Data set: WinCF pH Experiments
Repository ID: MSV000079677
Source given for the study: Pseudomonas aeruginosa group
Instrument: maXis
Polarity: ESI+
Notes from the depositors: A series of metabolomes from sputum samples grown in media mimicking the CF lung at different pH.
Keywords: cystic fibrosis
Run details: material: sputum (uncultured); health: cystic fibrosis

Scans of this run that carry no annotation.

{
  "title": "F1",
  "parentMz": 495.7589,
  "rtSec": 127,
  "peak_mz": [127.0881, 129.1061, 139.1810, 155.0815, 188.0216, 228.1434, 230.0780, 240.1046, 240.1416, 244.1254, 252.1388, 262.9836, 265.0765, 267.1356, 269.1243, 279.0923, 286.0489, 288.0831, 342.1842, 345.1396, 364.8031, 376.9762, 384.1499, 388.1106, 388.6904, 404.1964, 407.9737, 408.0460, 418.7241, 420.2397, 423.1974, 435.1142, 438.1754, 467.2482, 494.2159, 495.7559],
  "height": [557, 173, 204, 999, 173, 217, 166, 180, 197, 156, 224, 238, 153, 156, 160, 177, 204, 166, 194, 173, 156, 197, 156, 197, 207, 187, 156, 207, 170, 231, 187, 156, 194, 160, 177, 265]
}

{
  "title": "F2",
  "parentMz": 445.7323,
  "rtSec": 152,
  "peak_mz": [114.0581, 115.0864, 126.0533, 129.1013, 132.1007, 136.0604, 141.0643, 152.0546, 159.0806, 171.0766, 171.1098, 172.0703, 182.0780, 185.0881, 187.1056, 188.0994, 189.0860, 197.1285, 203.1012, 205.1136, 213.0845, 215.1369, 217.0805, 217.1207, 229.1533, 230.1558, 231.0989, 241.0809, 243.1309, 244.1353, 244.1640, 297.1551, 297.2026, 302.1672, 303.1665, 330.1763],
  "height": [270, 247, 215, 609, 247, 409, 270, 299, 241, 229, 313, 200, 207, 240, 356, 399, 254, 259, 332, 408, 211, 273, 375, 223, 999, 459, 533, 270, 641, 240, 286, 229, 229, 279, 204, 202]
}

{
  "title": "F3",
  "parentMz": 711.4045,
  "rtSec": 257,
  "peak_mz": [120.0801, 136.0772, 137.0785, 166.0851, 171.1112, 183.1475, 187.1059, 187.1412, 196.0981, 201.1292, 215.1392, 226.1602, 227.1747, 229.1526, 249.1570, 270.1790, 277.1552, 278.1648, 279.1009, 279.1678, 288.1865, 291.2226, 308.7971, 334.1718, 339.2396, 342.1750, 373.1536, 377.2254, 388.2006, 407.2795, 433.2408, 434.2512, 447.2630, 518.3371, 519.3231, 603.3021],
  "height": [183, 378, 195, 257, 213, 165, 251, 165, 143, 147, 139, 255, 189, 239, 507, 406, 999, 155, 147, 139, 139, 143, 159, 139, 151, 139, 145, 145, 157, 145, 179, 354, 173, 350, 181, 189]
}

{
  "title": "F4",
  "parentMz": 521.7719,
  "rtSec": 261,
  "peak_mz": [103.0603, 104.0535, 116.0731, 120.0801, 121.0902, 133.0911, 159.1096, 183.1460, 201.1264, 203.0960, 211.1428, 229.1594, 248.1547, 267.1406, 269.1179, 281.1717, 292.1902, 295.1230, 307.6838, 311.1699, 312.1441, 350.1877, 350.6937, 356.2031, 369.7287, 388.7101, 417.2551, 418.2681, 421.2328, 435.1931, 437.2149, 461.9018, 490.2534, 499.2081, 512.7756, 513.2690],
  "height": [153, 138, 235, 999, 124, 144, 121, 134, 241, 122, 117, 115, 115, 331, 121, 134, 115, 121, 128, 113, 130, 132, 130, 136, 126, 121, 182, 117, 124, 113, 134, 113, 136, 117, 147, 115]
}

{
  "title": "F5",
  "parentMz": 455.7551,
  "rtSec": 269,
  "peak_mz": [111.0740, 120.0834, 129.1037, 131.0511, 132.1045, 136.0750, 155.0860, 169.1312, 189.0723, 200.1295, 204.1680, 208.9072, 211.1397, 212.0997, 229.1543, 230.1547, 231.1105, 234.1785, 259.1017, 281.0881, 282.1856, 288.1740, 296.1104, 300.2052, 316.1271, 317.1272, 339.2341, 341.1552, 354.2648, 367.2281, 373.1452, 381.2410, 383.1880, 418.1183, 453.1283, 453.1660],
  "height": [115, 182, 110, 90, 91, 104, 110, 336, 101, 91, 102, 141, 162, 88, 999, 159, 335, 121, 210, 94, 102, 97, 94, 94, 113, 155, 102, 90, 105, 91, 404, 93, 99, 101, 171, 105]
}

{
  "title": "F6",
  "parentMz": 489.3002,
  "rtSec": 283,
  "peak_mz": [103.0523, 119.0862, 120.0775, 127.0859, 129.0971, 136.0797, 152.1396, 160.1418, 162.0744, 173.1317, 178.1331, 202.1594, 208.0693, 225.1599, 226.1186, 229.0692, 235.1232, 237.1324, 241.1345, 258.1208, 275.1230, 278.9595, 284.1761, 321.2113, 348.1670, 352.9195, 354.1791, 414.2737, 416.2994, 426.2945, 431.2750, 433.1718, 450.2367, 469.3781, 470.2943, 489.2975],
  "height": [218, 214, 358, 222, 238, 218, 214, 275, 226, 251, 267, 222, 238, 230, 247, 247, 243, 214, 238, 275, 230, 267, 296, 218, 263, 218, 247, 440, 222, 218, 259, 230, 243, 337, 448, 999]
}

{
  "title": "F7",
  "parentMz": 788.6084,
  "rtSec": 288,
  "peak_mz": [104.1089, 115.0516, 116.0687, 120.0773, 124.9926, 173.0782, 180.1015, 184.0716, 185.0749, 191.1112, 198.1351, 199.1773, 208.1092, 256.1716, 281.0747, 310.1640, 313.2171, 338.1512, 339.2780, 353.2254, 464.2540, 487.1785, 487.3101, 489.7837, 490.2017, 529.9380, 530.2447, 540.2700, 540.9957, 560.2823, 595.8885, 603.2624, 603.5455, 605.5420, 639.0120, 675.3411],
  "height": [109, 52, 68, 57, 57, 55, 62, 999, 49, 56, 59, 64, 56, 52, 50, 61, 53, 56, 55, 58, 52, 49, 66, 72, 49, 58, 49, 50, 49, 55, 57, 69, 118, 81, 49, 49]
}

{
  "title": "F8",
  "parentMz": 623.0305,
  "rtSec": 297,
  "peak_mz": [110.0749, 120.0824, 129.1015, 135.1143, 142.1656, 142.9487, 171.0704, 187.1475, 189.1187, 203.0731, 209.9571, 215.1211, 224.9331, 225.1269, 242.1509, 244.1315, 245.0787, 283.0130, 293.1999, 324.0765, 346.2369, 356.2542, 382.3207, 389.1330, 401.3039, 465.7285, 478.0005, 488.1705, 490.2809, 494.3253, 503.2573, 518.0939, 540.0007, 562.2508, 564.4588, 623.0298],
  "height": [377, 516, 311, 399, 349, 322, 289, 327, 338, 372, 411, 305, 289, 316, 294, 311, 377, 294, 383, 311, 316, 294, 366, 300, 311, 349, 300, 311, 300, 349, 333, 444, 999, 333, 294, 794]
}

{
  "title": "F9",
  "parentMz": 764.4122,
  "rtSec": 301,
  "peak_mz": [102.0599, 127.0881, 141.1177, 143.8891, 159.0930, 172.1147, 183.1071, 184.0737, 185.0782, 197.1320, 200.1437, 217.1229, 229.1520, 243.2411, 260.1898, 272.1294, 272.1741, 274.2025, 293.2818, 297.0588, 300.1727, 301.1730, 319.1412, 326.1823, 368.2318, 369.1873, 376.2548, 426.2205, 438.1879, 465.2528, 466.2566, 486.2514, 487.2457, 510.9433, 565.3143, 619.7539],
  "height": [151, 122, 124, 165, 226, 167, 114, 999, 194, 147, 114, 116, 116, 141, 128, 114, 120, 130, 124, 118, 385, 184, 114, 143, 184, 188, 133, 122, 202, 163, 173, 222, 194, 124, 124, 141]
}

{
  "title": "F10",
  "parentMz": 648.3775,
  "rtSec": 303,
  "peak_mz": [132.1000, 136.0703, 197.0985, 198.0653, 201.1375, 217.0643, 221.0921, 229.1531, 230.1530, 246.0792, 246.1483, 287.1711, 301.1842, 315.1670, 337.1543, 342.2392, 367.2065, 390.2006, 398.2359, 417.3374, 425.2525, 426.3190, 428.2584, 430.2434, 436.9404, 437.1939, 485.2725, 497.4196, 499.2967, 526.2065, 552.0510, 570.8099, 586.3055, 598.3546, 614.8004, 623.3448],
  "height": [66, 78, 73, 96, 79, 77, 70, 999, 139, 65, 105, 65, 90, 139, 71, 67, 67, 71, 71, 80, 74, 70, 171, 71, 78, 87, 70, 77, 74, 87, 74, 79, 71, 110, 67, 101]
}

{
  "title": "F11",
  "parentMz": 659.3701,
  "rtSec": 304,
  "peak_mz": [116.0752, 129.1060, 139.0638, 187.1041, 200.1380, 202.0830, 204.0517, 204.1312, 214.1366, 217.1427, 220.1030, 223.1302, 229.1504, 234.1238, 245.0673, 285.1821, 297.1555, 315.1696, 316.1687, 339.2195, 342.2430, 407.0747, 428.2423, 437.1912, 456.2542, 489.2342, 528.3425, 531.3074, 535.3011, 565.0449, 570.3599, 581.1811, 585.3174, 599.3610, 610.3578, 617.1091],
  "height": [133, 122, 131, 260, 125, 122, 138, 120, 116, 155, 120, 127, 999, 142, 165, 157, 135, 127, 125, 122, 122, 116, 116, 183, 120, 120, 116, 146, 122, 116, 129, 122, 146, 125, 122, 127]
}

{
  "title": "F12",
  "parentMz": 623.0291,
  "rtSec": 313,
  "peak_mz": [115.0411, 119.0907, 120.0818, 121.0290, 129.0710, 129.1036, 132.0844, 135.0106, 140.1066, 158.0159, 168.0012, 171.1123, 181.0794, 200.1354, 211.1025, 227.1749, 248.9288, 268.9843, 284.0222, 288.2116, 288.9274, 301.9578, 323.2347, 324.3041, 342.3116, 345.1916, 357.1408, 379.9348, 433.3542, 434.9197, 443.3715, 526.5399, 539.9962, 579.1087, 620.2693, 623.0323],
  "height": [453, 413, 573, 406, 480, 386, 420, 366, 386, 360, 433, 386, 493, 393, 420, 453, 493, 446, 440, 400, 400, 373, 426, 546, 426, 380, 453, 440, 380, 433, 480, 400, 380, 373, 393, 999]
}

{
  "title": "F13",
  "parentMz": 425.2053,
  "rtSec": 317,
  "peak_mz": [48.9973, 110.0583, 115.0368, 121.0399, 133.0659, 136.0727, 144.0458, 145.0431, 151.1312, 162.0542, 164.1076, 164.9287, 170.0286, 171.8723, 183.1852, 188.0334, 188.0649, 189.0357, 206.0432, 207.0460, 210.2224, 215.0018, 230.9473, 267.1259, 285.2386, 297.1583, 300.1194, 303.1158, 310.2729, 314.9789, 323.1201, 339.1172, 351.1301, 369.1471, 370.1416, 370.2258],
  "height": [64, 60, 52, 59, 58, 56, 55, 54, 62, 54, 121, 67, 56, 66, 60, 830, 93, 85, 999, 167, 53, 72, 60, 57, 57, 77, 65, 60, 54, 61, 56, 83, 176, 147, 61, 70]
}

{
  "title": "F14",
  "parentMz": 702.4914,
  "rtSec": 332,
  "peak_mz": [49.9423, 67.0583, 91.0712, 102.0919, 113.8438, 129.1041, 150.0188, 158.0857, 159.0894, 174.0865, 175.1187, 176.1171, 184.0725, 185.0807, 186.0868, 199.1801, 247.2472, 258.1128, 261.1267, 286.2774, 287.2873, 288.2879, 288.3476, 289.2917, 289.3602, 290.2921, 291.0935, 300.1466, 302.1197, 308.1649, 319.1765, 339.2881, 349.1651, 415.2098, 515.1572, 585.5595],
  "height": [25, 21, 22, 22, 30, 24, 21, 22, 22, 28, 25, 21, 542, 41, 22, 26, 23, 21, 21, 25, 23, 999, 33, 162, 21, 30, 21, 24, 23, 22, 22, 132, 23, 22, 22, 22]
}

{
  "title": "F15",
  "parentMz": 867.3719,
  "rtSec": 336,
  "peak_mz": [104.1042, 119.0862, 184.0806, 228.1434, 244.2590, 245.2697, 269.0756, 281.1516, 311.2521, 313.2695, 314.2771, 340.3041, 364.1655, 387.1439, 400.2615, 422.6577, 432.0223, 434.2604, 436.2817, 437.1833, 438.1004, 450.9665, 453.0174, 453.1664, 453.2562, 454.1671, 454.2302, 454.2955, 455.1104, 455.1729, 455.2251, 455.8721, 456.1731, 488.2671, 713.2747, 720.8010],
  "height": [14, 15, 17, 14, 15, 15, 15, 15, 18, 39, 31, 15, 14, 17, 16, 17, 15, 15, 18, 21, 17, 19, 19, 999, 29, 302, 18, 16, 16, 151, 19, 15, 34, 15, 15, 14]
}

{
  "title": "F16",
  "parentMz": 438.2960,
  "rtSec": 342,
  "peak_mz": [104.1103, 107.0513, 109.0410, 110.0700, 113.0964, 137.0832, 141.0847, 143.0345, 155.0120, 182.0221, 182.1857, 184.0767, 188.1688, 189.0806, 195.8337, 199.1326, 228.9157, 233.1850, 238.1467, 258.0364, 265.1348, 266.2803, 267.2816, 268.2967, 284.2942, 285.3011, 299.2584, 300.2743, 309.1709, 313.0134, 318.2151, 337.1873, 337.9871, 382.8732, 405.1802, 405.2362],
  "height": [124, 122, 120, 124, 105, 116, 126, 109, 184, 107, 116, 107, 107, 118, 180, 107, 103, 99, 103, 109, 109, 999, 219, 163, 126, 109, 378, 151, 103, 107, 138, 101, 116, 111, 101, 99]
}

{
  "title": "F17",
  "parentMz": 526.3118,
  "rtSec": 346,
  "peak_mz": [89.8840, 98.9843, 103.0524, 108.0904, 109.1220, 117.0905, 129.0972, 132.1002, 146.0048, 155.0084, 164.0111, 173.0200, 175.0874, 176.1121, 177.1662, 184.0786, 198.9734, 211.0217, 219.1371, 249.2457, 252.9025, 273.1537, 321.2828, 339.2879, 339.9893, 340.2853, 341.3017, 342.3051, 353.3027, 355.3033, 368.2208, 421.2699, 428.2589, 464.6961, 481.2296, 482.2298],
  "height": [146, 280, 146, 169, 169, 166, 139, 139, 141, 439, 146, 338, 146, 150, 148, 234, 192, 164, 150, 155, 146, 139, 141, 687, 150, 351, 999, 257, 139, 190, 155, 153, 178, 141, 333, 160]
}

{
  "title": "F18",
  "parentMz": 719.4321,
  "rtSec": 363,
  "peak_mz": [45.0482, 104.1167, 124.9946, 127.0564, 130.0697, 166.0636, 167.1438, 177.1100, 184.0727, 185.0772, 186.0909, 200.1007, 235.1006, 246.1259, 248.1446, 268.1430, 268.2201, 333.1143, 339.2718, 339.3193, 356.2917, 357.2883, 364.1543, 382.2734, 408.1895, 411.1346, 415.1546, 435.1711, 439.3193, 467.3158, 470.3376, 496.3417, 502.2090, 518.3245, 544.3356, 622.0804],
  "height": [62, 69, 59, 85, 63, 66, 76, 67, 999, 148, 70, 187, 67, 63, 65, 79, 62, 61, 70, 76, 90, 59, 61, 81, 62, 67, 59, 75, 67, 91, 86, 113, 70, 68, 106, 70]
}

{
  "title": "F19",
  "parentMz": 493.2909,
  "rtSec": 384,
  "peak_mz": [95.0865, 104.1086, 133.0863, 142.0233, 155.0071, 167.1028, 172.1379, 175.1448, 181.0308, 184.0705, 207.2039, 216.0598, 222.1511, 223.0675, 223.1329, 247.2423, 252.7375, 258.1070, 265.2552, 285.2925, 304.2445, 307.2301, 316.9605, 318.3133, 319.3538, 322.3083, 339.2874, 353.3026, 354.3054, 419.2354, 451.2403, 452.1739, 475.2865, 480.4579, 490.3236, 491.3325],
  "height": [112, 230, 91, 113, 250, 101, 94, 93, 107, 999, 88, 175, 94, 90, 116, 93, 118, 99, 93, 109, 88, 90, 90, 212, 135, 176, 326, 928, 205, 129, 88, 91, 134, 138, 115, 131]
}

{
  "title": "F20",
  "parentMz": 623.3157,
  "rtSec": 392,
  "peak_mz": [104.1041, 110.0708, 120.0773, 175.0977, 183.1447, 184.0743, 200.1407, 203.0480, 204.1283, 247.0628, 265.0084, 274.1200, 283.0216, 283.2518, 284.0174, 298.9803, 299.9573, 305.2234, 305.8661, 310.3006, 323.3021, 336.2678, 341.2974, 342.3109, 343.2401, 352.2899, 356.1530, 393.2415, 443.2550, 455.9770, 461.2601, 490.1534, 495.2355, 508.2749, 621.4075, 623.3121],
  "height": [392, 425, 366, 353, 372, 999, 366, 594, 490, 359, 836, 353, 810, 411, 588, 431, 425, 418, 418, 379, 425, 353, 621, 353, 372, 464, 405, 372, 979, 366, 366, 366, 353, 398, 353, 555]
}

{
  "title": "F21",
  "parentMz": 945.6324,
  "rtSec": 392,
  "peak_mz": [104.1055, 123.1107, 173.0167, 177.1208, 184.0764, 203.1806, 211.1222, 227.0755, 310.3099, 335.1676, 335.3095, 340.8576, 341.3007, 342.3054, 344.7256, 351.2107, 422.8411, 439.2657, 459.2136, 464.3141, 464.3752, 465.3142, 480.3409, 481.3440, 482.3231, 483.3252, 486.2969, 487.2858, 504.3262, 508.3734, 530.3428, 570.3582, 636.2609, 757.5738, 767.5805, 941.5631],
  "height": [149, 56, 88, 70, 70, 79, 64, 69, 55, 58, 61, 60, 586, 188, 58, 77, 69, 55, 57, 945, 77, 122, 447, 194, 999, 362, 111, 67, 60, 80, 85, 60, 57, 62, 58, 57]
}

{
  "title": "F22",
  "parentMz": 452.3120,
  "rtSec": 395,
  "peak_mz": [96.0894, 100.1093, 119.0536, 124.0145, 131.0943, 135.0866, 142.0210, 145.0933, 149.1339, 155.0113, 173.0154, 173.0756, 175.0714, 200.8866, 209.0796, 253.1645, 259.0174, 271.0188, 279.2878, 280.2973, 281.2581, 281.3015, 282.3091, 285.1786, 296.1480, 298.3103, 310.7104, 313.2721, 337.2709, 347.1067, 378.2729, 381.3730, 394.9501, 427.8592, 435.3295, 450.2911],
  "height": [66, 57, 70, 51, 47, 62, 55, 50, 98, 127, 56, 69, 46, 54, 47, 45, 56, 68, 55, 999, 58, 272, 48, 47, 55, 73, 52, 51, 47, 48, 50, 48, 64, 47, 46, 58]
}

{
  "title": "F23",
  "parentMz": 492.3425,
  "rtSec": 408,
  "peak_mz": [91.0541, 95.1078, 98.9875, 110.0769, 111.0844, 121.0681, 124.0786, 125.0014, 127.0677, 135.0079, 136.9317, 146.0284, 155.0097, 155.0363, 180.0480, 180.1680, 184.0751, 192.9787, 198.0454, 200.0618, 210.0751, 212.2414, 240.0950, 242.1105, 246.1729, 278.1131, 307.0490, 318.3093, 320.3302, 321.3310, 338.3425, 339.3428, 416.2858, 418.2998, 418.3323, 474.3401],
  "height": [154, 168, 145, 154, 122, 145, 150, 136, 134, 127, 165, 134, 154, 163, 172, 156, 283, 127, 154, 125, 165, 172, 152, 168, 150, 127, 125, 367, 999, 297, 458, 279, 186, 136, 202, 193]
}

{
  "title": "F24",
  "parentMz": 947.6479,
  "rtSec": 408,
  "peak_mz": [104.1081, 124.0122, 184.0764, 198.0522, 216.0616, 257.1363, 271.1396, 278.8993, 310.3116, 336.6904, 340.8392, 341.3011, 342.3113, 370.3322, 388.3293, 421.2689, 422.2690, 448.3272, 452.6940, 464.3105, 465.3119, 466.3258, 467.3328, 468.3417, 469.3412, 481.3297, 482.3229, 483.3243, 484.3268, 490.3289, 504.3033, 546.3392, 619.4660, 652.1783, 742.2669, 770.5957],
  "height": [54, 53, 49, 79, 80, 44, 50, 47, 48, 43, 45, 291, 51, 41, 50, 54, 43, 57, 58, 203, 62, 689, 155, 179, 74, 43, 999, 312, 136, 42, 73, 43, 42, 41, 54, 52]
}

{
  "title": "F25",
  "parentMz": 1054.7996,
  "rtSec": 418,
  "peak_mz": [184.0712, 185.0757, 189.1214, 339.2816, 340.2892, 491.3378, 516.3670, 524.3694, 525.3570, 544.3297, 546.3553, 546.4697, 560.3153, 572.3874, 588.3602, 604.3516, 622.3442, 627.5370, 682.3379, 683.5015, 695.5483, 703.5290, 734.5525, 735.5512, 756.1962, 756.5504, 756.6937, 757.5583, 758.5561, 758.6682, 761.6338, 783.5640, 794.6049, 805.5597, 842.6657, 854.6989],
  "height": [104, 104, 100, 106, 116, 152, 90, 244, 98, 128, 150, 92, 144, 102, 94, 108, 98, 120, 116, 88, 92, 92, 94, 102, 90, 999, 184, 585, 160, 142, 90, 208, 94, 94, 104, 106]
}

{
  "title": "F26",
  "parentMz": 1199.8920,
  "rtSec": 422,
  "peak_mz": [184.0735, 217.1202, 308.3084, 313.3561, 339.2891, 340.2788, 342.3316, 361.2698, 366.2932, 392.3084, 393.2972, 401.1294, 488.3662, 493.3631, 532.3691, 590.5638, 597.8903, 609.5484, 703.5776, 704.5586, 720.5723, 730.7299, 732.5477, 733.5375, 734.5706, 735.5754, 735.6464, 735.7160, 736.5727, 739.4714, 760.5851, 762.5665, 768.6047, 810.5616, 814.5280, 838.6673],
  "height": [112, 73, 67, 131, 57, 89, 54, 58, 82, 55, 54, 58, 72, 57, 69, 55, 58, 78, 57, 63, 66, 66, 67, 71, 999, 300, 63, 68, 132, 63, 63, 64, 63, 57, 60, 57]
}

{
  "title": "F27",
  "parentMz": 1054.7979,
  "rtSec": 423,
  "peak_mz": [136.0820, 165.1101, 184.0723, 362.4155, 366.1410, 410.2980, 466.3343, 477.2055, 478.3134, 480.3298, 488.3139, 489.3155, 524.3801, 558.4122, 587.4377, 618.6119, 665.4912, 666.0451, 679.4240, 698.4935, 722.2754, 725.5249, 754.5605, 756.3941, 756.5530, 756.6584, 757.5555, 757.6843, 758.5668, 759.5638, 781.5712, 782.5757, 784.5625, 786.5991, 796.5987, 815.5324],
  "height": [123, 110, 295, 112, 95, 93, 146, 115, 100, 110, 131, 102, 108, 108, 131, 110, 98, 115, 106, 95, 123, 129, 93, 136, 999, 204, 346, 98, 161, 106, 125, 131, 104, 117, 102, 104]
}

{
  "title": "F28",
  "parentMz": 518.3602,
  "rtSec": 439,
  "peak_mz": [91.0522, 105.0660, 123.1152, 125.0904, 126.1263, 133.0972, 148.1186, 151.1457, 155.0055, 155.9883, 163.8811, 173.0181, 180.1789, 184.0712, 189.1652, 195.1026, 215.1328, 223.1509, 231.0860, 233.2297, 236.2362, 251.0436, 262.2489, 290.2936, 346.3476, 347.3461, 347.3978, 351.3004, 359.1641, 362.3430, 364.3565, 365.3559, 403.8925, 444.3258, 500.3616, 518.3602],
  "height": [90, 98, 84, 81, 95, 90, 81, 98, 141, 106, 91, 81, 85, 101, 100, 88, 85, 87, 131, 94, 145, 87, 118, 98, 999, 263, 94, 90, 87, 95, 508, 207, 107, 282, 94, 113]
}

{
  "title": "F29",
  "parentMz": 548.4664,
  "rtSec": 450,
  "peak_mz": [104.1081, 119.0866, 120.0912, 129.1038, 132.0886, 135.0775, 140.0689, 151.1190, 157.0976, 184.0700, 219.1726, 237.1741, 240.1355, 263.1301, 270.2790, 270.3114, 270.7965, 271.1499, 271.2778, 271.3161, 272.2767, 288.3025, 298.2901, 305.2062, 308.2174, 320.1363, 336.4102, 366.2625, 374.3218, 435.5083, 449.1618, 478.3230, 502.3262, 545.4005, 546.4005, 548.4725],
  "height": [244, 248, 158, 113, 115, 121, 125, 115, 121, 427, 999, 105, 127, 105, 560, 359, 111, 107, 105, 322, 211, 123, 111, 201, 119, 129, 127, 123, 158, 158, 105, 109, 105, 256, 339, 735]
}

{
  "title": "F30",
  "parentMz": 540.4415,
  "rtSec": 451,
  "peak_mz": [104.1095, 115.0746, 132.9581, 133.0854, 134.0835, 135.1120, 136.0031, 149.1291, 167.0285, 169.0851, 175.1003, 177.1115, 184.0714, 195.1194, 207.1376, 212.2069, 213.1113, 230.1684, 236.9762, 239.1537, 259.1615, 270.2774, 271.2778, 285.3282, 294.8634, 308.3377, 312.0013, 321.1328, 327.1963, 329.2278, 335.2917, 367.3408, 413.9373, 499.3114, 507.3594, 538.5928],
  "height": [150, 86, 119, 713, 102, 93, 91, 117, 99, 90, 103, 130, 99, 164, 97, 122, 147, 114, 90, 88, 93, 999, 136, 117, 94, 156, 103, 96, 297, 94, 102, 93, 108, 107, 114, 97]
}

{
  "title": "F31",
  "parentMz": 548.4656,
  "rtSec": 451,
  "peak_mz": [119.0883, 133.0669, 140.0665, 155.0068, 162.1022, 183.9796, 184.0741, 219.1732, 220.1783, 263.1156, 265.2706, 270.2742, 270.3110, 271.2816, 271.3177, 272.2862, 274.2122, 279.1519, 284.3368, 286.0018, 295.1775, 297.2781, 300.9152, 305.1366, 305.2135, 310.1747, 334.2697, 380.7678, 447.3342, 478.3216, 492.4005, 499.1900, 506.5091, 545.3938, 546.3938, 548.4683],
  "height": [297, 118, 103, 116, 111, 126, 469, 434, 301, 116, 126, 491, 177, 168, 105, 94, 111, 94, 89, 92, 87, 107, 105, 102, 90, 113, 103, 92, 201, 85, 122, 90, 146, 227, 255, 999]
}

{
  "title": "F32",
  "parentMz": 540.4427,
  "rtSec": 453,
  "peak_mz": [58.0546, 89.0586, 102.0559, 111.0805, 115.0773, 118.0906, 123.0735, 124.1231, 133.0855, 134.0877, 167.1058, 169.0824, 176.9989, 177.1118, 197.0828, 217.1407, 257.2613, 270.2780, 271.2818, 272.2543, 282.1693, 284.3264, 285.1455, 286.3048, 294.3184, 297.1696, 298.1873, 309.2829, 312.2966, 313.2021, 327.1976, 366.3290, 396.4295, 479.3258, 499.3111, 499.3505],
  "height": [156, 136, 156, 172, 133, 149, 149, 156, 692, 141, 143, 138, 133, 271, 182, 149, 146, 999, 771, 138, 143, 195, 146, 177, 146, 310, 182, 143, 172, 164, 336, 164, 156, 228, 141, 141]
}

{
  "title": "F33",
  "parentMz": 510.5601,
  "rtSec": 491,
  "peak_mz": [95.0847, 109.1011, 127.0746, 127.1530, 133.0841, 135.0820, 142.9464, 155.0686, 176.9437, 181.1568, 184.0739, 193.0811, 204.0601, 224.2122, 244.2527, 253.1614, 254.2832, 255.2795, 259.2830, 263.1349, 270.2798, 282.3116, 282.3493, 286.3057, 310.3111, 317.0953, 336.3738, 352.3929, 367.3206, 393.0051, 403.1618, 434.3389, 446.1628, 492.5414, 493.5466, 510.5589],
  "height": [104, 125, 123, 152, 176, 108, 106, 161, 150, 133, 150, 91, 102, 110, 95, 129, 233, 159, 108, 167, 97, 176, 112, 193, 116, 135, 114, 104, 112, 91, 102, 99, 104, 193, 138, 999]
}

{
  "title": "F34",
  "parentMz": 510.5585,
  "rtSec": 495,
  "peak_mz": [125.1324, 161.1188, 167.0538, 181.1537, 197.1120, 237.1807, 241.2758, 244.2087, 254.2836, 258.2752, 268.2862, 270.2726, 270.3347, 282.2752, 283.3114, 286.1490, 287.3271, 289.6939, 309.3343, 313.3010, 333.1977, 354.3651, 361.1099, 385.1898, 394.2228, 405.2110, 407.3626, 416.3503, 421.3622, 470.1953, 490.4561, 492.5585, 493.5418, 495.5758, 508.2451, 510.5561],
  "height": [81, 58, 49, 55, 64, 75, 72, 58, 83, 73, 71, 54, 44, 47, 47, 88, 68, 57, 47, 59, 47, 64, 73, 106, 54, 55, 48, 55, 52, 51, 79, 172, 68, 68, 73, 999]
}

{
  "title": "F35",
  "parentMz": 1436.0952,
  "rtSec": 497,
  "peak_mz": [184.0689, 185.0782, 367.1372, 571.3266, 576.5125, 641.4253, 657.2335, 690.5708, 703.5861, 704.6251, 705.5963, 708.4769, 708.5721, 721.5646, 728.8268, 731.7921, 732.5666, 734.4778, 734.5669, 734.6691, 734.7364, 735.5698, 735.7001, 736.5661, 761.5889, 762.5986, 771.6165, 781.5651, 782.5662, 793.5585, 810.6046, 889.6542, 1193.4408, 1222.2755, 1231.1521, 1231.8287],
  "height": [159, 78, 82, 48, 69, 52, 76, 78, 68, 48, 65, 66, 53, 56, 80, 48, 58, 74, 999, 44, 50, 437, 49, 157, 45, 66, 66, 52, 44, 44, 53, 44, 61, 60, 49, 45]
}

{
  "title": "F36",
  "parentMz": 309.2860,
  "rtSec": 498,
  "peak_mz": [50.9886, 99.0719, 109.1094, 111.0551, 112.0818, 125.0748, 137.1342, 149.1290, 151.0333, 153.1045, 159.9731, 163.1236, 181.1326, 182.1372, 198.1631, 207.0610, 211.1801, 239.2151, 245.2228, 253.2309, 262.0654, 267.2296, 270.2764, 281.2580, 309.2877],
  "height": [95, 89, 93, 44, 114, 120, 47, 59, 104, 83, 63, 71, 68, 66, 63, 81, 50, 48, 68, 53, 90, 92, 63, 102, 999]
}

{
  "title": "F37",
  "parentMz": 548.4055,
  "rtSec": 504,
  "peak_mz": [98.9866, 105.9986, 129.0764, 135.0794, 142.0279, 144.1082, 155.0101, 164.9129, 184.0735, 193.0586, 193.1884, 197.1176, 247.2248, 261.1422, 267.2681, 282.3186, 284.2523, 293.2844, 294.3168, 314.2481, 376.3926, 377.3936, 393.6902, 394.4030, 395.4053, 396.4242, 474.3723, 475.3743, 484.3080, 486.4013, 528.3778, 528.4235, 530.4085, 531.3975, 531.4894, 548.4004],
  "height": [197, 159, 127, 110, 123, 106, 229, 95, 119, 134, 134, 115, 117, 123, 95, 93, 110, 104, 95, 134, 999, 329, 98, 265, 182, 93, 121, 146, 93, 115, 125, 93, 91, 129, 136, 112]
}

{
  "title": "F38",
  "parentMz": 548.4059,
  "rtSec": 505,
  "peak_mz": [96.0834, 98.9820, 109.0987, 113.9263, 119.0883, 124.0873, 125.0013, 135.1141, 155.0087, 156.0129, 165.9177, 184.0721, 198.0648, 255.2336, 265.2604, 285.2755, 291.2490, 320.7511, 321.1713, 336.3583, 350.3727, 376.3920, 377.0795, 377.3934, 378.4032, 378.7875, 379.6856, 379.8173, 394.3671, 394.4029, 395.4028, 474.3696, 475.3746, 531.3979, 534.2197, 548.4064],
  "height": [72, 64, 67, 75, 73, 90, 81, 66, 158, 83, 66, 80, 67, 85, 67, 66, 72, 98, 73, 75, 68, 999, 86, 313, 66, 86, 68, 76, 74, 331, 125, 170, 103, 79, 80, 117]
}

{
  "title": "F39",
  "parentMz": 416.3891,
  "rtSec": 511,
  "peak_mz": [111.0509, 111.1138, 125.0026, 133.1024, 150.0906, 151.0996, 179.1158, 184.0756, 192.1320, 225.0970, 228.1131, 231.1010, 234.1844, 250.2567, 260.1222, 264.2657, 287.2602, 295.1909, 308.6639, 312.1766, 331.2092, 347.2917, 369.2239, 371.2280, 384.3287, 398.3466, 401.4949, 409.7578, 416.3897],
  "height": [33, 55, 110, 31, 97, 69, 67, 69, 57, 43, 97, 31, 42, 62, 69, 65, 36, 65, 37, 54, 62, 59, 28, 55, 54, 41, 49, 51, 999]
}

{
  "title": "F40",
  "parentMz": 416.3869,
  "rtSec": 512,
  "peak_mz": [98.9829, 109.1014, 121.8833, 125.0593, 135.0845, 142.9417, 144.0561, 150.0930, 151.0749, 151.0994, 184.0770, 191.1306, 191.1553, 192.1471, 214.9434, 222.1218, 229.1262, 233.1819, 237.1599, 240.8444, 263.7577, 264.8403, 270.2374, 295.1707, 307.2863, 312.7567, 342.2026, 353.3153, 362.1200, 363.8583, 387.3473, 396.2353, 402.1966, 402.4757, 414.3662, 416.3864],
  "height": [53, 83, 55, 54, 75, 46, 85, 78, 57, 46, 52, 44, 73, 67, 42, 53, 54, 65, 54, 55, 51, 47, 48, 47, 59, 48, 83, 67, 87, 63, 44, 96, 54, 45, 90, 999]
}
